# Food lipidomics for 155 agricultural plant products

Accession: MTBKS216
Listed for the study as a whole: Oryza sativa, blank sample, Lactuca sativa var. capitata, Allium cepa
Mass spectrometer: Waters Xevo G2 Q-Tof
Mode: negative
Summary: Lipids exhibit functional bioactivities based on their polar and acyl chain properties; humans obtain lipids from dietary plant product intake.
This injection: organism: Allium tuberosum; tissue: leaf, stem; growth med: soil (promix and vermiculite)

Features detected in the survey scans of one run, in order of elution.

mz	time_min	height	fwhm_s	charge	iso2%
570.533	5.79	6.7e2	5	-	-
1079.753	5.79	5.2e2	2	-	-
322.719	5.79	3.1e2	5	-	-
1220.803	5.79	2.8e2	4	-	-
1002.762	5.79	2.4e2	2	-	-
912.552	5.79	2.4e2	5	-	-
860.622	5.79	2.9e2	3	-	-
669.461	5.80	7.2e2	2	-	-
219.845	5.80	3.7e2	2	-	-
952.533	5.80	3.4e2	3	-	-
571.525	5.80	3.3e2	4	-	-
324.715	5.80	2.4e2	1	-	-
546.466	5.80	6.3e2	3	-	-
106.041	5.80	2.2e2	2	-	-
693.455	5.81	5.3e2	1	1	-
602.520	5.81	7.4e2	3	-	-
910.582	5.81	5.5e2	2	-	-
859.632	5.81	4.0e2	4	-	-
199.806	5.81	4.0e2	2	-	-
123.053	5.81	3.3e2	1	-	-
1070.701	5.81	3.5e2	3	-	-
195.810	5.82	4.8e2	4	-	-
1071.728	5.82	3.2e2	2	-	-
1132.703	5.82	3.0e2	2	-	-
221.836	5.82	2.7e2	3	-	-
1219.811	5.82	2.4e2	2	-	-
619.502	5.82	2.2e2	3	-	-
695.542	5.82	3.7e2	2	-	-
616.534	5.82	3.6e2	4	-	-
174.954	5.82	2.6e2	2	-	-
766.654	5.83	3.6e2	2	-	-
691.445	5.83	2.4e2	3	-	-
159.974	5.83	2.0e2	2	-	-
941.719	5.83	7.2e2	2	-	-
199.802	5.83	4.4e2	2	-	-
952.508	5.83	2.8e2	2	-	-
689.603	5.84	5.5e2	2	-	-
721.606	5.84	4.8e2	1	-	-
968.577	5.84	2.9e2	5	-	-
195.807	5.84	4.5e2	7	-	-
847.627	5.84	4.4e2	2	-	-
826.550	5.84	3.6e2	2	-	-
892.624	5.84	2.2e2	2	-	-
123.057	5.84	2.2e2	2	-	-
766.669	5.84	5.7e2	2	-	-
782.596	5.84	3.5e2	2	-	-
693.445	5.84	3.3e2	2	-	-
142.883	5.85	4.5e2	5	-	-
320.711	5.85	4.0e2	5	-	-
750.597	5.85	2.0e2	3	-	-
137.009	5.85	2.8e2	3	-	-
939.540	5.86	6.7e2	2	-	-
219.849	5.86	4.9e2	2	-	-
690.606	5.86	3.9e2	3	-	-
485.283	5.86	2.8e2	5	-	-
830.584	5.86	2.7e2	3	-	-
197.809	5.87	5.1e2	13	-	-
485.292	5.87	2.5e2	3	-	-
182.838	5.87	2.4e2	1	-	-
887.651	5.88	4.0e2	4	-	-
768.658	5.88	2.5e2	4	-	-
762.586	5.88	7.7e2	3	-	-
872.629	5.88	7.2e2	8	-	-
197.805	5.88	7.1e2	5	-	-
671.465	5.88	7.0e2	8	-	-
847.612	5.88	5.3e2	5	-	-
630.535	5.88	4.5e2	6	-	-
952.733	5.88	3.6e2	4	-	-
322.712	5.88	3.0e2	4	-	-
134.894	5.88	2.8e2	7	-	-
136.050	5.88	2.3e2	8	-	-
844.610	5.88	5.8e2	5	-	-
802.561	5.88	4.3e2	4	-	-
221.844	5.88	3.4e2	4	-	-
691.525	5.88	2.2e2	4	-	-
669.455	5.89	5.6e2	7	-	-
939.548	5.89	3.2e2	3	-	-
890.674	5.89	2.2e2	4	-	-
740.644	5.90	5.6e2	6	-	-
749.654	5.90	5.1e2	2	-	-
899.689	5.90	3.8e2	5	-	-
952.531	5.90	3.3e2	4	-	-
696.478	5.90	2.6e2	9	-	-
916.696	5.90	2.3e2	5	-	-
730.630	5.92	4.2e2	7	-	-
813.633	5.92	3.1e2	8	-	-
763.502	5.92	3.1e2	5	-	-
101.935	5.92	2.4e2	7	-	-
763.600	5.93	5.4e2	8	-	-
900.654	5.93	4.4e2	8	1	-
638.495	5.93	3.7e2	7	-	-
757.642	5.95	5.8e2	7	-	-
888.677	5.95	2.8e2	9	-	-
322.719	5.97	2.6e2	9	-	-
766.621	5.99	4.4e2	7	-	-
144.879	5.99	4.3e2	13	-	-
954.719	6.01	2.1e2	9	-	-
657.448	6.04	5.5e2	8	-	-
1387.108	6.06	7.6e2	5	-	-
623.468	6.06	6.6e2	5	-	-
984.755	6.06	4.0e2	4	-	-
199.806	6.06	2.9e2	8	-	-
142.884	6.06	2.6e2	11	-	-
144.926	6.08	3.4e2	9	-	-
820.617	6.08	2.5e2	6	-	-
937.545	6.10	6.0e2	11	-	-
430.632	6.10	2.9e2	7	-	-
697.476	6.12	5.0e2	7	-	-
752.662	6.12	3.3e2	4	-	-
731.641	6.12	3.2e2	8	-	-
585.488	6.14	5.3e2	4	-	-
939.539	6.16	5.7e2	4	-	-
725.653	6.16	4.3e2	6	-	-
903.684	6.16	3.6e2	7	-	-
708.654	6.17	7.5e2	5	-	-
771.647	6.17	7.3e2	4	-	-
874.669	6.17	6.8e2	4	-	-
868.637	6.17	6.7e2	7	-	-
320.714	6.17	2.4e2	5	-	-
877.653	6.19	7.7e2	8	-	-
797.648	6.19	4.0e2	2	-	-
911.624	6.19	3.6e2	4	-	-
889.683	6.19	6.1e2	4	1	-
843.586	6.19	4.6e2	4	-	-
617.515	6.19	4.2e2	5	-	-
938.528	6.19	4.0e2	6	-	-
693.456	6.19	3.4e2	7	-	-
902.682	6.20	4.6e2	5	-	-
857.617	6.20	3.1e2	12	-	-
745.622	6.21	3.4e2	4	-	-
951.514	6.21	3.0e2	13	-	-
953.520	6.21	2.1e2	3	-	-
787.597	6.22	4.6e2	3	-	-
898.668	6.22	4.4e2	8	-	-
659.574	6.22	3.8e2	4	-	-
899.526	6.22	3.7e2	4	-	-
945.735	6.22	3.4e2	4	-	-
157.930	6.22	2.8e2	3	-	-
878.641	6.22	2.4e2	6	-	-
148.051	6.22	2.1e2	4	-	-
899.700	6.23	2.2e2	3	-	-
898.748	6.24	6.4e2	3	-	-
570.522	6.24	2.7e2	4	-	-
485.283	6.24	2.1e2	6	-	-
785.596	6.25	5.5e2	4	1	-
914.688	6.25	3.4e2	3	-	-
195.812	6.25	5.8e2	2	-	-
106.040	6.25	3.2e2	8	-	-
159.979	6.25	2.7e2	4	-	-
324.715	6.25	2.0e2	4	-	-
856.610	6.26	6.1e2	4	-	-
602.525	6.26	5.0e2	2	-	-
219.843	6.26	4.8e2	2	-	-
826.647	6.26	3.8e2	3	-	-
842.583	6.26	6.1e2	3	-	-
199.801	6.26	4.0e2	2	-	-
693.448	6.26	3.8e2	4	-	-
584.504	6.26	3.4e2	6	-	-
174.952	6.26	2.9e2	3	-	-
322.717	6.26	2.8e2	9	-	-
952.512	6.26	2.4e2	8	-	-
710.632	6.27	7.1e2	4	1	-
101.933	6.27	3.9e2	3	-	-
124.053	6.27	3.6e2	2	-	-
812.611	6.27	2.7e2	2	-	-
694.464	6.27	2.6e2	3	-	-
894.656	6.27	2.0e2	3	-	-
939.529	6.27	2.0e2	6	-	-
673.486	6.27	6.2e2	4	-	-
887.700	6.27	2.8e2	6	-	-
697.479	6.28	4.6e2	2	-	-
802.550	6.29	3.1e2	5	-	-
940.556	6.29	3.1e2	3	-	-
875.660	6.29	2.7e2	4	-	-
1057.759	6.30	7.5e2	5	1	-
841.643	6.30	6.6e2	5	-	-
598.572	6.30	2.8e2	6	-	-
160.843	6.30	2.4e2	7	-	-
669.453	6.31	6.4e2	6	-	-
134.034	6.31	3.9e2	4	-	-
1047.735	6.31	3.3e2	4	-	-
199.805	6.33	6.2e2	9	-	-
531.407	6.33	4.0e2	4	-	-
162.842	6.33	2.5e2	3	-	-
915.685	6.34	7.9e2	5	-	-
584.547	6.34	5.3e2	3	-	-
691.429	6.34	4.3e2	7	-	-
764.617	6.34	2.6e2	5	-	-
602.514	6.34	2.0e2	4	-	-
746.648	6.35	7.4e2	5	1	-
773.661	6.35	5.2e2	6	-	-
123.055	6.35	5.1e2	3	-	-
560.491	6.35	3.5e2	4	-	-
733.476	6.35	3.2e2	2	-	-
672.478	6.35	2.8e2	5	-	-
872.630	6.36	4.5e2	2	-	-
808.636	6.36	3.6e2	2	-	-
142.883	6.36	3.4e2	4	-	-
1200.850	6.36	2.1e2	4	-	-
695.454	6.36	7.2e2	4	-	-
911.705	6.36	4.4e2	7	1	-
696.472	6.36	3.9e2	2	1	-
779.627	6.36	2.7e2	8	-	-
758.682	6.37	5.3e2	2	-	-
764.632	6.37	3.2e2	2	-	-
901.675	6.37	2.5e2	2	-	-
1558.071	6.37	2.0e2	4	-	-
840.647	6.37	7.6e2	2	-	-
842.604	6.37	7.1e2	6	-	-
914.686	6.37	6.6e2	2	-	-
748.644	6.37	6.5e2	2	-	-
937.538	6.37	6.3e2	7	-	-
718.645	6.37	5.8e2	2	-	-
951.534	6.37	3.4e2	3	-	-
811.609	6.37	2.7e2	4	-	-
903.689	6.37	6.6e2	1	-	-
734.482	6.37	2.8e2	2	-	-
584.542	6.38	4.9e2	2	-	-
809.625	6.38	4.4e2	2	-	-
322.713	6.38	3.4e2	6	-	-
598.554	6.38	2.0e2	2	-	-
872.643	6.38	5.3e2	1	-	-
144.882	6.39	3.6e2	2	-	-
915.707	6.39	2.8e2	2	-	-
778.621	6.39	5.9e2	2	-	-
452.451	6.39	5.8e2	4	-	-
873.682	6.39	3.7e2	1	-	-
694.448	6.39	2.7e2	3	-	-
728.627	6.39	7.7e2	2	-	-
559.477	6.39	7.0e2	4	-	-
757.679	6.39	4.3e2	2	-	-
389.303	6.39	3.7e2	3	-	-
602.513	6.39	3.4e2	2	-	-
142.880	6.40	4.1e2	2	-	-
137.009	6.40	3.4e2	4	-	-
826.564	6.40	3.1e2	2	-	-
221.835	6.40	2.6e2	3	-	-
1083.766	6.40	2.4e2	2	-	-
195.812	6.40	7.8e2	2	-	-
842.593	6.40	7.7e2	5	-	-
657.578	6.40	6.5e2	2	-	-
828.562	6.40	4.8e2	1	-	-
856.630	6.40	4.0e2	2	-	-
951.517	6.40	2.7e2	2	-	-
740.668	6.40	2.6e2	2	-	-
852.645	6.41	5.7e2	3	-	-
755.664	6.41	5.4e2	3	-	-
134.032	6.41	3.7e2	2	-	-
764.599	6.41	2.3e2	3	-	-
914.700	6.41	4.1e2	3	-	-
673.479	6.41	2.8e2	2	-	-
257.820	6.41	2.3e2	2	-	-
765.626	6.41	2.2e2	2	1	-
555.485	6.42	4.8e2	2	-	-
106.039	6.42	4.0e2	2	-	-
853.640	6.42	3.5e2	2	-	-
857.619	6.42	3.0e2	5	-	-
692.436	6.42	2.8e2	2	-	-
122.037	6.42	2.5e2	2	-	-
110.037	6.42	2.0e2	3	-	-
874.691	6.42	4.8e2	3	-	-
802.569	6.42	3.7e2	1	1	-
691.446	6.43	5.2e2	2	-	-
1443.936	6.43	2.9e2	2	-	-
826.550	6.43	2.3e2	2	-	-
197.809	6.43	6.1e2	1	-	-
560.490	6.43	2.2e2	2	-	-
843.599	6.44	4.4e2	4	-	-
954.521	6.44	2.6e2	3	-	-
952.527	6.44	2.3e2	6	-	-
856.616	6.44	3.6e2	3	-	-
1444.944	6.44	2.4e2	3	-	-
150.069	6.44	2.3e2	2	-	-
195.809	6.45	7.2e2	6	-	-
127.051	6.45	2.9e2	2	-	-
1557.072	6.45	2.1e2	4	-	-
570.528	6.45	2.5e2	2	-	-
157.930	6.45	2.3e2	3	-	-
632.552	6.45	8.0e2	3	-	-
669.454	6.45	7.4e2	5	1	-
107.025	6.45	3.8e2	2	-	-
136.049	6.45	2.9e2	3	-	-
857.601	6.45	2.7e2	1	-	-
101.936	6.45	2.0e2	1	-	-
863.657	6.46	4.9e2	2	-	-
1442.922	6.46	3.8e2	4	-	-
940.551	6.46	3.4e2	2	-	-
320.722	6.47	4.8e2	2	-	-
221.842	6.47	4.0e2	7	-	-
779.612	6.47	2.6e2	3	-	-
666.506	6.47	2.1e2	2	-	-
693.450	6.47	4.6e2	2	-	-
802.562	6.47	3.3e2	3	-	-
106.043	6.47	2.8e2	1	-	-
200.855	6.47	2.8e2	2	-	-
485.281	6.47	2.1e2	3	-	-
874.688	6.48	4.7e2	4	-	-
697.477	6.49	6.6e2	3	-	-
219.843	6.49	6.1e2	4	-	-
571.512	6.49	5.6e2	4	-	-
322.713	6.49	5.5e2	1	-	-
696.462	6.49	4.1e2	1	-	-
714.505	6.49	2.7e2	1	-	-
144.882	6.49	5.2e2	7	-	-
872.644	6.49	5.0e2	7	-	-
136.892	6.49	3.4e2	7	-	-
148.049	6.49	2.1e2	8	-	-
914.695	6.50	3.1e2	2	-	-
826.563	6.50	2.2e2	2	-	-
199.805	6.50	4.2e2	5	-	-
583.477	6.51	5.7e2	4	1	-
762.595	6.51	2.5e2	8	-	-
134.894	6.52	4.2e2	7	-	-
560.483	6.54	2.8e2	6	-	-
745.494	6.56	7.4e2	8	1	-
658.534	6.56	7.2e2	9	-	-
674.527	6.56	6.1e2	5	-	-
1213.998	6.56	5.2e2	6	-	-
707.449	6.56	5.1e2	6	-	-
723.409	6.56	4.6e2	7	-	-
159.975	6.56	4.0e2	6	-	-
705.446	6.56	4.0e2	8	-	-
701.477	6.56	3.0e2	6	-	-
768.352	6.58	7.1e2	7	-	-
672.463	6.58	6.4e2	9	-	-
764.610	6.58	6.3e2	9	-	-
144.919	6.58	5.2e2	9	-	-
779.624	6.58	4.2e2	8	1	-
751.352	6.58	3.5e2	6	-	-
757.672	6.61	7.3e2	7	-	-
746.474	6.61	2.5e2	5	-	-
694.675	6.61	2.3e2	6	-	-
465.472	6.62	2.1e2	5	-	-
322.719	6.63	6.3e2	7	-	-
878.688	6.63	3.0e2	5	-	-
877.666	6.64	7.6e2	4	-	-
219.841	6.64	3.9e2	5	-	-
878.654	6.64	3.3e2	5	-	-
693.456	6.65	5.0e2	3	-	-
879.674	6.65	4.2e2	5	-	-
695.468	6.66	7.8e2	6	1	-
643.531	6.66	4.2e2	9	-	-
322.714	6.66	2.7e2	6	-	-
842.587	6.67	8.2e2	8	-	-
195.814	6.67	4.8e2	11	-	-
872.613	6.67	3.0e2	3	-	-
320.717	6.67	2.6e2	3	-	-
914.698	6.67	2.5e2	3	-	-
958.683	6.68	2.7e2	6	-	-
939.548	6.68	2.4e2	9	-	-
939.530	6.70	4.2e2	4	-	-
199.803	6.71	6.7e2	4	-	-
802.551	6.71	3.5e2	2	-	-
673.477	6.71	3.3e2	6	-	-
747.491	6.72	6.2e2	3	1	-
124.051	6.72	3.2e2	3	-	-
670.451	6.72	2.9e2	3	-	-
889.696	6.72	2.2e2	2	-	-
324.712	6.72	3.2e2	8	-	-
803.573	6.72	2.4e2	3	-	-
157.930	6.73	4.1e2	2	-	-
691.445	6.73	3.3e2	2	-	-
807.657	6.73	4.4e2	2	-	-
938.547	6.74	7.1e2	4	-	-
159.976	6.74	5.3e2	4	-	-
255.825	6.74	4.9e2	1	-	-
177.905	6.74	2.8e2	3	-	-
685.478	6.74	2.4e2	3	-	-
320.717	6.74	2.8e2	1	-	-
221.842	6.74	6.0e2	7	-	-
802.562	6.74	3.8e2	4	-	-
134.891	6.74	3.7e2	2	-	-
842.602	6.75	5.6e2	2	-	-
195.811	6.75	5.6e2	4	-	-
142.883	6.75	2.9e2	7	-	-
101.933	6.75	2.4e2	2	-	-
884.581	6.76	2.4e2	2	-	-
559.474	6.76	3.4e2	6	-	-
651.508	6.76	2.4e2	3	-	-
953.534	6.76	2.2e2	3	-	-
199.807	6.77	5.0e2	3	-	-
842.585	6.77	6.4e2	2	-	-
857.597	6.77	3.2e2	1	-	-
223.840	6.77	2.8e2	3	-	-
182.835	6.77	6.4e2	2	-	-
826.554	6.77	6.1e2	1	-	-
721.968	6.77	3.6e2	4	-	-
914.698	6.77	2.1e2	3	-	-
722.472	6.78	6.8e2	3	2	-
162.839	6.78	2.4e2	12	-	-
174.954	6.78	2.1e2	3	-	-
505.504	6.79	5.0e2	2	-	-
255.822	6.79	4.9e2	6	-	-
177.901	6.79	4.0e2	4	-	-
869.562	6.79	4.0e2	3	-	-
951.504	6.79	3.4e2	4	-	-
451.453	6.79	2.8e2	3	-	-
720.447	6.79	2.4e2	3	-	-
664.515	6.80	8.0e2	3	-	-
699.482	6.80	6.3e2	6	-	-
